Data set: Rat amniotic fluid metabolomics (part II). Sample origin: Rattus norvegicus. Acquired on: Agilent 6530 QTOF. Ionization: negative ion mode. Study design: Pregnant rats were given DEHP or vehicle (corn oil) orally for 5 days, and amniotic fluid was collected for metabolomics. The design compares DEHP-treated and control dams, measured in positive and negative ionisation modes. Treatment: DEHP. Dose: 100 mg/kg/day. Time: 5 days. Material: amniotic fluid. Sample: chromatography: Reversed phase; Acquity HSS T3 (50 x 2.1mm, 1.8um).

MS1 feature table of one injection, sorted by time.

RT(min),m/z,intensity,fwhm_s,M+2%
23.20,685.166,9.4e2,6,-
23.20,729.626,9.0e2,4,-
23.20,659.170,8.7e2,6,-
23.20,607.155,8.6e2,5,-
23.21,313.170,1.7e3,16,-
23.21,679.153,1.6e3,7,-
23.23,283.110,3.7e3,3,-
23.23,481.328,2.2e3,10,-
23.23,581.239,1.7e3,4,-
23.23,583.258,1.7e3,3,-
23.23,207.922,9.2e2,5,-
23.23,643.274,1.5e3,2,-
23.23,375.302,1.1e3,3,-
23.24,171.138,1.8e3,7,-
23.24,153.869,1.0e3,8,-
23.25,395.271,1.5e3,3,-
23.25,409.306,8.6e2,2,-
23.25,377.270,8.6e2,5,-
23.26,369.239,1.1e3,19,-
23.27,207.926,1.1e3,4,-
23.28,104.953,1.2e3,7,-
23.28,271.837,8.6e2,9,-
23.28,102.954,2.7e3,5,-
23.28,459.222,1.0e3,17,-
23.28,184.898,9.5e2,6,-
23.29,218.956,1.2e3,10,-
23.31,180.971,1.5e3,5,-
23.31,232.915,1.4e3,13,-
23.31,313.176,1.2e3,4,-
23.31,316.947,9.0e2,9,-
23.32,297.279,2.3e3,4,-
23.32,352.919,1.1e3,14,-
23.34,209.833,1.2e3,28,-
23.35,570.842,8.7e2,10,-
23.36,612.828,9.0e2,11,-
23.37,335.296,1.3e3,4,-
23.37,278.908,1.1e3,12,-
23.37,218.953,9.9e2,5,-
23.38,372.901,1.8e3,139,-
23.38,385.314,1.9e3,3,-
23.38,284.930,9.5e2,33,-
23.39,368.892,9.2e2,6,-
23.41,414.889,1.4e3,68,-
23.41,530.170,1.2e3,15,66
23.41,218.958,1.2e3,6,-
23.41,184.900,1.2e3,16,-
23.41,294.888,8.6e2,12,-
23.42,313.172,1.3e3,6,-
23.43,102.954,2.7e3,6,-
23.43,172.869,1.8e3,16,-
23.43,149.920,1.4e3,15,-
23.43,587.407,9.5e2,4,-
23.44,886.553,1.2e3,35,-
23.45,165.895,1.6e3,16,-
23.47,260.911,9.1e2,9,-
23.47,217.865,8.5e2,19,-
23.48,218.956,1.4e3,12,-
23.49,231.931,1.1e3,35,-
23.49,544.843,8.8e2,21,-
23.50,361.311,1.2e3,4,-
23.51,570.845,1.0e3,37,-
23.52,238.931,9.0e2,23,-
23.53,135.900,1.6e3,83,-
23.53,761.546,1.0e3,3,-
23.53,313.174,1.0e3,2,-
23.53,323.217,9.2e2,4,-
23.57,306.918,8.4e2,22,-
23.58,175.958,1.0e3,6,-
23.60,165.896,1.4e3,8,-
23.60,300.901,9.7e2,22,-
23.61,719.534,3.6e3,3,13
23.63,346.901,8.8e2,25,-
23.63,102.945,3.1e3,22,-
23.63,233.860,1.1e3,32,-
23.64,576.861,1.1e3,46,-
23.66,722.501,1.4e3,5,-
23.66,278.907,9.7e2,10,-
23.67,337.310,1.9e3,3,-
23.68,193.857,1.3e3,36,-
23.68,722.494,1.2e3,4,-
23.71,440.888,2.0e3,68,-
23.71,735.522,1.5e3,4,43
23.71,148.937,1.2e3,18,-
23.71,906.624,1.0e3,3,-
23.71,896.588,8.4e2,3,-
23.72,508.876,1.5e3,49,-
23.72,446.908,1.2e3,5,-
23.72,813.538,1.2e3,4,-
23.72,233.863,9.4e2,6,-
23.73,162.933,1.1e3,31,-
23.73,420.906,8.7e2,33,-
23.73,198.931,1.1e3,22,-
23.74,102.954,2.4e3,6,-
23.75,279.866,1.1e3,6,-
23.77,482.876,1.2e3,48,-
23.77,162.934,1.2e3,4,-
23.77,566.835,8.9e2,6,-
23.78,346.901,1.0e3,23,-
23.78,544.847,9.6e2,35,-
23.78,390.868,8.5e2,24,-
